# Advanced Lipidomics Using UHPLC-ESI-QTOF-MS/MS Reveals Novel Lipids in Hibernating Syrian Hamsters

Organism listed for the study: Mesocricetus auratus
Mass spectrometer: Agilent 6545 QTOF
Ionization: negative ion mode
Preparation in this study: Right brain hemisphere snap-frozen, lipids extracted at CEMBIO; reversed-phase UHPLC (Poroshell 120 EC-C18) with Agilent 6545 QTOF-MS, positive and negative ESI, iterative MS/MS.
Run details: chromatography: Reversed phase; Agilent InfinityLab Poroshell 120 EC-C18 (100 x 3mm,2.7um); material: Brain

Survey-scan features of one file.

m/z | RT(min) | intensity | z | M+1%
389.298 | 2.91 | 1.1e3 | - | -
552.332 | 2.91 | 5.9e2 | - | -
526.305 | 2.91 | 5.8e2 | - | -
341.305 | 2.92 | 2.1e3 | 1 | 22
370.297 | 2.92 | 1.1e3 | - | -
340.285 | 2.93 | 6.1e2 | - | -
602.346 | 2.93 | 8.8e2 | - | -
387.277 | 2.93 | 7.3e2 | - | -
535.323 | 2.93 | 9.4e2 | - | -
469.311 | 2.93 | 6.6e2 | - | -
285.181 | 2.94 | 1.5e3 | - | -
282.956 | 2.94 | 5.9e2 | - | -
534.319 | 2.95 | 2.8e3 | - | -
431.312 | 2.95 | 1.1e3 | 1 | 37
110.007 | 2.95 | 9.5e2 | - | -
525.354 | 2.95 | 1.6e3 | 1 | 33
638.367 | 2.96 | 6.7e2 | - | -
277.216 | 2.96 | 6.1e2 | - | -
622.371 | 2.96 | 1.6e3 | 1 | 46
389.292 | 2.96 | 6.1e2 | - | -
417.333 | 2.97 | 1.2e3 | - | -
371.291 | 2.97 | 6.7e2 | - | -
375.275 | 2.97 | 9.1e2 | - | -
576.367 | 2.98 | 2.6e3 | 1 | 36
548.335 | 2.98 | 3.8e3 | 1 | 32
545.369 | 2.98 | 7.5e2 | - | -
415.321 | 2.98 | 2.2e3 | 1 | 38
347.011 | 2.99 | 6.5e2 | - | -
433.321 | 2.99 | 1.3e3 | - | -
121.029 | 3.00 | 7.9e2 | - | -
408.312 | 3.00 | 1.0e3 | - | -
151.995 | 3.01 | 1.7e3 | - | -
508.304 | 3.01 | 1.1e3 | - | -
417.290 | 3.02 | 7.0e2 | - | -
725.388 | 3.02 | 6.7e2 | 1 | 61
313.274 | 3.03 | 8.5e2 | - | -
634.371 | 3.03 | 6.7e2 | - | -
692.449 | 3.03 | 8.8e2 | - | -
389.305 | 3.03 | 1.3e3 | 1 | 35
636.351 | 3.04 | 2.0e3 | 1 | 33
522.319 | 3.04 | 1.2e3 | - | -
151.025 | 3.05 | 7.0e2 | - | -
661.526 | 3.05 | 6.9e2 | - | -
543.365 | 3.05 | 6.4e2 | - | -
501.354 | 3.05 | 6.2e2 | - | -
504.309 | 3.05 | 7.5e2 | - | -
223.026 | 3.05 | 6.2e2 | - | -
87.005 | 3.05 | 6.1e2 | - | -
675.542 | 3.06 | 1.2e3 | 1 | 59
407.316 | 3.06 | 9.8e2 | - | -
983.019 | 3.06 | 8.0e2 | - | -
255.763 | 3.06 | 7.8e2 | - | -
417.334 | 3.06 | 1.4e3 | - | -
321.242 | 3.06 | 1.3e3 | - | -
518.290 | 3.06 | 7.0e2 | - | -
443.311 | 3.06 | 6.4e2 | - | -
353.215 | 3.06 | 3.6e3 | 1 | 21
533.454 | 3.06 | 2.8e3 | 1 | 40
501.241 | 3.06 | 2.2e3 | 1 | 28
615.457 | 3.06 | 2.0e3 | 1 | 34
451.282 | 3.06 | 1.9e3 | 1 | 26
564.330 | 3.06 | 1.8e3 | 1 | 35
433.330 | 3.06 | 1.7e3 | 1 | 39
697.460 | 3.06 | 1.2e3 | 1 | 51
351.220 | 3.06 | 9.5e2 | - | -
779.463 | 3.06 | 8.5e2 | 1 | 37
594.485 | 3.06 | 7.1e2 | 1 | 47
436.282 | 3.07 | 2.5e3 | 1 | 34
1176.234 | 3.07 | 2.3e3 | 1 | 43
481.401 | 3.07 | 1.5e3 | 1 | 40
663.522 | 3.07 | 1.5e3 | 1 | 43
583.245 | 3.07 | 1.4e3 | 1 | 48
363.230 | 3.07 | 1.1e3 | - | -
340.208 | 3.07 | 1.1e3 | - | -
485.347 | 3.07 | 9.5e2 | - | -
662.528 | 3.07 | 7.0e2 | - | -
377.228 | 3.07 | 6.7e2 | - | -
541.234 | 3.07 | 6.5e2 | - | -
665.248 | 3.07 | 5.8e2 | - | -
674.367 | 3.09 | 2.1e3 | 1 | 39
578.346 | 3.09 | 2.0e3 | 1 | 27
525.343 | 3.09 | 1.3e3 | 1 | 34
459.233 | 3.09 | 8.5e2 | - | -
393.267 | 3.09 | 5.9e2 | - | -
567.330 | 3.10 | 1.4e3 | 1 | 23
571.493 | 3.10 | 1.2e3 | 1 | 34
375.275 | 3.11 | 2.5e3 | - | -
581.347 | 3.11 | 1.2e3 | 1 | 32
562.351 | 3.11 | 8.7e2 | 1 | 39
576.366 | 3.11 | 7.9e2 | - | -
551.358 | 3.11 | 7.6e2 | - | -
535.305 | 3.11 | 6.2e2 | - | -
546.371 | 3.12 | 7.3e2 | - | -
534.320 | 3.12 | 6.1e2 | - | -
376.278 | 3.12 | 5.9e2 | - | -
545.369 | 3.13 | 1.6e3 | - | -
983.019 | 3.15 | 7.5e2 | - | -
902.503 | 3.15 | 6.0e2 | 1 | 50
295.263 | 3.15 | 5.9e2 | - | -
305.248 | 3.16 | 3.3e3 | - | -
417.323 | 3.16 | 8.8e2 | - | -
763.403 | 3.16 | 1.2e3 | 1 | 56
554.515 | 3.16 | 1.2e3 | - | -
293.248 | 3.16 | 7.8e2 | - | -
131.034 | 3.16 | 7.7e2 | - | -
347.010 | 3.16 | 6.7e2 | - | -
555.515 | 3.16 | 7.9e2 | - | -
306.252 | 3.17 | 8.1e2 | - | -
102.965 | 3.17 | 6.7e2 | - | -
298.274 | 3.17 | 2.1e3 | 1 | 33
477.298 | 3.17 | 1.7e3 | - | -
537.342 | 3.17 | 8.4e2 | - | -
549.323 | 3.17 | 7.4e2 | - | -
267.233 | 3.17 | 7.0e2 | - | -
636.351 | 3.18 | 2.0e3 | 1 | 33
127.055 | 3.18 | 6.2e2 | - | -
411.321 | 3.18 | 5.8e2 | - | -
650.367 | 3.18 | 2.0e3 | 1 | 53
382.296 | 3.18 | 1.7e3 | - | -
638.370 | 3.19 | 6.8e2 | 1 | 56
599.378 | 3.19 | 6.5e2 | - | -
441.321 | 3.19 | 6.2e2 | - | -
429.321 | 3.19 | 6.9e2 | - | -
533.286 | 3.20 | 8.6e2 | - | -
385.306 | 3.20 | 6.8e2 | - | -
531.353 | 3.20 | 6.5e2 | - | -
571.350 | 3.21 | 6.9e2 | - | -
462.298 | 3.21 | 1.7e3 | 1 | 46
580.530 | 3.21 | 1.3e3 | - | -
615.289 | 3.21 | 6.7e2 | - | -
562.320 | 3.21 | 6.3e2 | - | -
559.347 | 3.22 | 1.0e3 | 1 | 43
581.532 | 3.22 | 8.2e2 | - | -
453.320 | 3.22 | 5.8e2 | - | -
487.326 | 3.22 | 7.0e2 | - | -
455.301 | 3.22 | 5.8e2 | - | -
525.343 | 3.23 | 2.7e3 | 1 | 28
509.348 | 3.23 | 1.5e3 | - | -
581.348 | 3.23 | 6.8e2 | - | -
543.353 | 3.23 | 1.2e3 | - | -
573.362 | 3.23 | 9.6e2 | - | -
551.359 | 3.24 | 2.1e3 | 1 | 31
597.362 | 3.24 | 7.5e2 | - | -
382.230 | 3.24 | 6.8e2 | - | -
501.342 | 3.24 | 1.2e3 | - | -
499.363 | 3.24 | 1.2e3 | - | -
582.376 | 3.24 | 1.1e3 | - | -
713.570 | 3.24 | 7.3e2 | - | -
731.583 | 3.24 | 6.5e2 | - | -
678.397 | 3.24 | 5.8e2 | - | -
604.362 | 3.25 | 1.1e3 | 1 | 44
419.284 | 3.25 | 7.9e2 | - | -
689.538 | 3.26 | 2.4e3 | 1 | 46
507.416 | 3.26 | 1.7e3 | 1 | 36
687.541 | 3.26 | 1.3e3 | 1 | 51
608.361 | 3.26 | 7.8e2 | - | -
485.246 | 3.26 | 7.7e2 | - | -
789.484 | 3.26 | 5.9e2 | - | -
527.257 | 3.27 | 2.9e3 | 1 | 35
667.489 | 3.27 | 2.6e3 | 1 | 49
749.492 | 3.27 | 1.7e3 | 1 | 45
389.245 | 3.27 | 1.7e3 | 1 | 21
701.557 | 3.27 | 1.7e3 | 1 | 46
347.257 | 3.27 | 1.4e3 | - | -
279.460 | 3.27 | 1.3e3 | - | -
831.494 | 3.27 | 9.9e2 | 1 | 61
594.341 | 3.27 | 6.4e2 | - | -
576.331 | 3.27 | 6.1e2 | - | -
471.249 | 3.27 | 6.1e2 | - | -
1202.249 | 3.28 | 2.2e3 | 1 | 46
377.236 | 3.28 | 1.2e3 | 1 | 23
366.226 | 3.28 | 1.2e3 | - | -
403.245 | 3.28 | 9.8e2 | - | -
620.500 | 3.28 | 6.6e2 | - | -
609.260 | 3.28 | 1.5e3 | - | -
493.319 | 3.28 | 6.6e2 | - | -
477.298 | 3.30 | 1.7e3 | - | -
478.299 | 3.30 | 8.6e2 | - | -
606.376 | 3.30 | 8.0e2 | 1 | 50
475.342 | 3.31 | 1.8e3 | 1 | 43
489.320 | 3.31 | 6.9e2 | - | -
563.335 | 3.31 | 7.4e2 | - | -
463.326 | 3.31 | 7.2e2 | - | -
365.265 | 3.31 | 6.9e2 | - | -
455.337 | 3.31 | 5.9e2 | - | -
607.547 | 3.32 | 2.2e3 | - | -
606.546 | 3.33 | 3.5e3 | - | -
527.358 | 3.33 | 1.4e3 | - | -
413.305 | 3.33 | 9.1e2 | - | -
491.336 | 3.33 | 2.4e3 | 1 | 27
433.325 | 3.33 | 8.6e2 | - | -
608.555 | 3.34 | 8.3e2 | - | -
451.331 | 3.35 | 7.9e2 | - | -
577.351 | 3.35 | 6.3e2 | - | -
466.305 | 3.35 | 2.0e3 | - | -
324.291 | 3.36 | 2.9e3 | 1 | 28
480.311 | 3.36 | 3.1e3 | - | -
503.319 | 3.36 | 1.1e3 | - | -
562.313 | 3.36 | 5.9e2 | - | -
963.507 | 3.37 | 6.0e2 | 1 | 63
458.320 | 3.37 | 1.3e3 | 1 | 35
585.365 | 3.37 | 1.1e3 | - | -
698.421 | 3.37 | 7.1e2 | - | -
415.319 | 3.37 | 6.4e2 | - | -
524.431 | 3.38 | 8.7e2 | 1 | 54
367.285 | 3.38 | 5.9e2 | - | -
417.324 | 3.39 | 1.0e3 | - | -
608.392 | 3.39 | 6.4e2 | - | -
601.350 | 3.39 | 6.7e2 | - | -
525.379 | 3.39 | 6.3e2 | - | -
282.955 | 3.39 | 6.0e2 | - | -
395.279 | 3.40 | 1.3e3 | 1 | 38
423.270 | 3.40 | 9.0e2 | - | -
441.280 | 3.40 | 8.3e2 | - | -
376.275 | 3.40 | 7.6e2 | - | -
590.348 | 3.40 | 6.2e2 | - | -
541.373 | 3.40 | 6.2e2 | - | -
374.275 | 3.40 | 6.1e2 | - | -
613.540 | 3.40 | 3.4e3 | 1 | 36
585.509 | 3.40 | 3.2e3 | 1 | 42
397.274 | 3.40 | 1.5e3 | - | -
377.267 | 3.40 | 1.2e3 | - | -
89.024 | 3.40 | 7.6e2 | - | -
599.525 | 3.41 | 1.7e3 | 1 | 35
65.002 | 3.41 | 6.5e2 | - | -
375.272 | 3.41 | 2.4e3 | - | -
401.301 | 3.41 | 1.7e3 | - | -
564.331 | 3.42 | 1.6e3 | - | -
546.320 | 3.42 | 2.8e3 | - | -
596.356 | 3.43 | 3.4e3 | - | -
566.344 | 3.43 | 7.7e2 | 1 | 43
402.305 | 3.43 | 5.9e2 | - | -
552.330 | 3.43 | 7.0e2 | - | -
565.334 | 3.43 | 6.8e2 | - | -
547.323 | 3.43 | 7.6e2 | - | -
338.268 | 3.44 | 1.1e3 | - | -
646.333 | 3.44 | 7.8e2 | 1 | 40
444.369 | 3.44 | 6.8e2 | - | -
652.382 | 3.44 | 6.7e2 | 1 | 49
491.314 | 3.44 | 6.1e2 | - | -
597.359 | 3.44 | 1.3e3 | - | -
395.315 | 3.44 | 1.2e3 | - | -
387.275 | 3.44 | 6.3e2 | - | -
664.380 | 3.45 | 1.7e3 | 1 | 48
666.397 | 3.45 | 8.7e2 | - | -
746.383 | 3.45 | 8.6e2 | 1 | 50
833.483 | 3.45 | 6.4e2 | - | -
447.310 | 3.46 | 7.5e2 | - | -
868.497 | 3.46 | 6.4e2 | - | -
634.371 | 3.46 | 8.2e2 | - | -
413.291 | 3.47 | 2.3e3 | 1 | 31
752.333 | 3.47 | 9.0e2 | 1 | 43
470.278 | 3.47 | 6.6e2 | - | -
585.327 | 3.47 | 8.1e2 | - | -
509.308 | 3.47 | 7.3e2 | - | -
614.323 | 3.47 | 6.2e2 | - | -
610.371 | 3.47 | 2.5e3 | 1 | 40
516.339 | 3.47 | 1.5e3 | - | -
671.334 | 3.47 | 8.5e2 | - | -
553.335 | 3.47 | 7.4e2 | - | -
365.266 | 3.47 | 6.3e2 | - | -
133.014 | 3.47 | 6.2e2 | - | -
561.340 | 3.47 | 6.1e2 | - | -
588.328 | 3.48 | 2.6e3 | 1 | 33
578.346 | 3.48 | 1.6e3 | 1 | 40
684.387 | 3.48 | 8.1e2 | - | -
660.349 | 3.48 | 7.4e2 | 1 | 39
279.232 | 3.48 | 1.1e3 | - | -
518.339 | 3.49 | 1.7e3 | 1 | 28
508.332 | 3.49 | 1.4e3 | - | -
670.331 | 3.49 | 1.3e3 | - | -
560.335 | 3.49 | 1.2e3 | - | -
327.290 | 3.50 | 7.4e2 | - | -
611.524 | 3.50 | 7.4e2 | 1 | 57
476.346 | 3.51 | 1.4e3 | - | -
403.318 | 3.51 | 8.6e2 | 1 | 40
309.272 | 3.51 | 8.5e2 | - | -
380.317 | 3.51 | 5.9e2 | - | -
312.172 | 3.52 | 9.9e2 | - | -
421.277 | 3.52 | 8.0e2 | - | -
355.283 | 3.52 | 7.8e2 | - | -
353.305 | 3.52 | 6.1e2 | - | -
325.275 | 3.52 | 1.9e3 | 1 | 25
441.278 | 3.52 | 1.3e3 | - | -
468.282 | 3.52 | 9.7e2 | - | -
698.403 | 3.52 | 9.2e2 | 1 | 58
265.147 | 3.52 | 1.3e3 | - | -
615.366 | 3.52 | 1.3e3 | 1 | 40
614.544 | 3.52 | 9.6e2 | - | -
440.285 | 3.52 | 5.8e2 | - | -
423.271 | 3.53 | 3.9e3 | 1 | 22
395.279 | 3.53 | 3.8e3 | - | -
585.509 | 3.53 | 3.5e3 | 1 | 43
707.545 | 3.53 | 2.2e3 | 1 | 46
396.279 | 3.53 | 2.0e3 | - | -
422.274 | 3.53 | 2.0e3 | - | -
391.233 | 3.53 | 1.9e3 | 1 | 30
413.234 | 3.53 | 1.9e3 | 1 | 38
257.239 | 3.53 | 1.9e3 | - | -
667.532 | 3.53 | 1.6e3 | 1 | 39
351.251 | 3.53 | 1.0e3 | - | -
340.203 | 3.53 | 9.6e2 | - | -
687.539 | 3.53 | 9.1e2 | - | -
124.966 | 3.53 | 6.5e2 | - | -
329.268 | 3.53 | 6.4e2 | - | -
565.287 | 3.53 | 6.1e2 | - | -
644.315 | 3.54 | 3.0e3 | 1 | 31
374.275 | 3.54 | 1.7e3 | - | -
319.231 | 3.54 | 1.7e3 | - | -
297.152 | 3.54 | 1.5e3 | - | -
726.318 | 3.54 | 1.4e3 | 1 | 46
355.266 | 3.54 | 1.0e3 | - | -
808.321 | 3.54 | 9.6e2 | - | -
449.258 | 3.54 | 7.2e2 | - | -
305.215 | 3.55 | 3.8e3 | 1 | 19
613.541 | 3.55 | 2.4e3 | - | -
409.242 | 3.55 | 1.7e3 | 1 | 32
394.282 | 3.55 | 8.5e2 | - | -
659.545 | 3.55 | 7.6e2 | 1 | 41
567.389 | 3.55 | 6.1e2 | - | -
527.359 | 3.56 | 2.3e3 | 1 | 33
563.315 | 3.56 | 1.5e3 | 1 | 31
530.333 | 3.56 | 1.4e3 | 1 | 35
608.392 | 3.56 | 1.1e3 | 1 | 44
487.325 | 3.56 | 7.8e2 | - | -
531.268 | 3.56 | 8.1e2 | - | -
553.353 | 3.56 | 7.9e2 | - | -
538.447 | 3.56 | 7.1e2 | - | -
530.271 | 3.57 | 7.9e2 | - | -
503.314 | 3.57 | 7.5e2 | - | -
185.154 | 3.57 | 6.5e2 | - | -
800.476 | 3.57 | 6.1e2 | - | -
435.287 | 3.58 | 2.1e3 | 1 | 29
799.475 | 3.58 | 7.3e2 | - | -
694.427 | 3.59 | 7.5e2 | - | -
431.316 | 3.59 | 1.6e3 | 1 | 36
417.320 | 3.59 | 8.7e2 | - | -
485.348 | 3.60 | 6.6e2 | - | -
512.363 | 3.60 | 9.5e2 | - | -
451.337 | 3.61 | 9.1e2 | - | -
398.328 | 3.61 | 6.4e2 | - | -
534.320 | 3.61 | 6.6e2 | - | -
372.312 | 3.61 | 5.9e2 | - | -
511.359 | 3.62 | 3.2e3 | - | -
433.330 | 3.62 | 1.4e3 | 1 | 26
509.348 | 3.62 | 1.4e3 | 1 | 38
735.480 | 3.63 | 6.1e2 | - | -
469.293 | 3.63 | 7.3e2 | - | -
468.281 | 3.63 | 1.0e3 | - | -
467.336 | 3.64 | 1.3e3 | - | -
99.971 | 3.64 | 1.1e3 | - | -
477.358 | 3.64 | 1.9e3 | 1 | 28
801.490 | 3.64 | 7.7e2 | - | -
588.328 | 3.65 | 9.4e2 | 1 | 44
418.337 | 3.65 | 7.0e2 | - | -
670.330 | 3.66 | 7.1e2 | - | -
604.398 | 3.66 | 1.6e3 | 1 | 35
815.473 | 3.66 | 7.4e2 | 1 | 60
226.164 | 3.66 | 6.7e2 | - | -
110.007 | 3.66 | 6.0e2 | - | -
941.003 | 3.67 | 2.2e3 | - | -
592.362 | 3.67 | 1.6e3 | 1 | 36
817.486 | 3.67 | 6.0e2 | - | -
751.475 | 3.67 | 1.1e3 | - | -
417.324 | 3.68 | 1.8e3 | - | -
391.262 | 3.68 | 8.7e2 | - | -
639.557 | 3.68 | 6.5e2 | - | -
375.291 | 3.68 | 1.3e3 | 1 | 37
886.508 | 3.68 | 7.3e2 | - | -
497.347 | 3.68 | 7.2e2 | - | -
403.307 | 3.69 | 1.1e3 | 1 | 34
513.343 | 3.69 | 6.5e2 | - | -
606.377 | 3.70 | 1.1e3 | 1 | 57
167.976 | 3.70 | 6.0e2 | - | -
297.275 | 3.70 | 9.8e2 | - | -
576.367 | 3.70 | 6.3e2 | - | -
473.326 | 3.70 | 8.7e2 | - | -
719.483 | 3.70 | 6.2e2 | - | -
532.340 | 3.71 | 8.5e2 | - | -
523.363 | 3.71 | 8.3e2 | 1 | 48
870.512 | 3.71 | 7.0e2 | - | -
530.326 | 3.71 | 6.1e2 | - | -
157.123 | 3.72 | 3.7e3 | 1 | 14
630.377 | 3.72 | 2.4e3 | 1 | 32
131.034 | 3.72 | 7.2e2 | - | -
357.279 | 3.72 | 6.2e2 | - | -
580.360 | 3.72 | 6.1e2 | - | -
395.306 | 3.72 | 6.0e2 | - | -
243.179 | 3.72 | 1.7e3 | - | -
644.394 | 3.72 | 6.6e2 | - | -
514.338 | 3.73 | 6.1e2 | - | -
499.362 | 3.74 | 8.9e2 | 1 | 50
445.327 | 3.74 | 7.4e2 | - | -
417.287 | 3.74 | 6.7e2 | - | -
594.376 | 3.75 | 6.0e2 | - | -
399.322 | 3.75 | 1.5e3 | - | -
417.330 | 3.76 | 2.4e3 | - | -
441.321 | 3.76 | 8.1e2 | - | -
223.021 | 3.76 | 6.4e2 | - | -
846.545 | 3.76 | 6.0e2 | - | -
